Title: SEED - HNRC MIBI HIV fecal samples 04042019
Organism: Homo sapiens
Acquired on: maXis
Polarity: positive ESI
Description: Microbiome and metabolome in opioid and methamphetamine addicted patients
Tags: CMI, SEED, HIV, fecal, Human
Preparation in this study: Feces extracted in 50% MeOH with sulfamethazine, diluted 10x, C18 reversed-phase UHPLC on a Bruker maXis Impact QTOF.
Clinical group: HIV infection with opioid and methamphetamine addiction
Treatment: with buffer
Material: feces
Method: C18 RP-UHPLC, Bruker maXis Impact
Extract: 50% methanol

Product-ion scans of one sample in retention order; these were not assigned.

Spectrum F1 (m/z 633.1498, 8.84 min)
<masses>73.0482 207.0325 223.0641 224.0633 225.0645 266.9992 268.9949 281.0508 282.0528 283.0559 285.0103 287.0051 299.0602 300.0730 301.0625 329.2434 341.0210 343.0154 355.0707 356.0702 357.0698 358.0673 359.0315 373.1008 630.3650 631.3840 633.1508</masses>
<heights>2 2 6 4 3 3 3 4 2 4 3 2 4 4 3 5 3 3 7 4 12 7 3 3 2 2 100</heights>

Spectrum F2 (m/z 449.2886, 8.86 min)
<masses>165.0909 242.8500 447.2839 447.3905 449.2855</masses>
<heights>14 4 5 6 100</heights>

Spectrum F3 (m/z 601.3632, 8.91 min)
<masses>184.8924 233.1920 510.2457 598.4010 598.4565 601.3642</masses>
<heights>2 2 2 2 4 100</heights>

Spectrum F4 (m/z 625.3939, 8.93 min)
<masses>477.9906 540.0078 558.0170 622.0293 623.0331 625.3943</masses>
<heights>5 12 4 100 26 7</heights>

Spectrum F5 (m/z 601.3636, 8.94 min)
<masses>242.8504 277.2205 599.4654 601.3652</masses>
<heights>5 5 6 100</heights>

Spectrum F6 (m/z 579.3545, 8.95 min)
<masses>163.1152 165.0955 184.8881 233.1916 277.2136 354.0792 523.7958 579.3524</masses>
<heights>2 2 2 4 2 3 2 100</heights>

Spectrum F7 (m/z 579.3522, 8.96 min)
<masses>80.9475 277.2186 579.3499</masses>
<heights>4 3 100</heights>

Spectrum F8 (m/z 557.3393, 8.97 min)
<masses>95.0836 120.9694 184.8902 223.0600 277.2155 557.3363</masses>
<heights>3 3 3 2 3 100</heights>

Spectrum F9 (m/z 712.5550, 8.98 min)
<masses>201.1605 339.2678 414.3020 694.5811 695.5784</masses>
<heights>18 34 100 87 49</heights>

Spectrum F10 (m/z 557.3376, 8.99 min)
<masses>184.8864 207.0344 242.8594 277.2179 284.8120 346.7935 557.3378</masses>
<heights>6 6 4 6 5 4 100</heights>

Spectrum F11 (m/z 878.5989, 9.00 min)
<masses>280.2798 878.5949</masses>
<heights>2 100</heights>

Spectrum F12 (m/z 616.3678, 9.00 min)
<masses>80.9488 184.8922 269.9352 331.9587 337.2382 339.2505 351.9646 371.9718 393.9691 413.9771 455.9889 475.9868 477.9895 540.0087 558.0134 616.3706</masses>
<heights>12 15 12 29 12 12 16 10 38 16 26 26 42 100 35 56</heights>
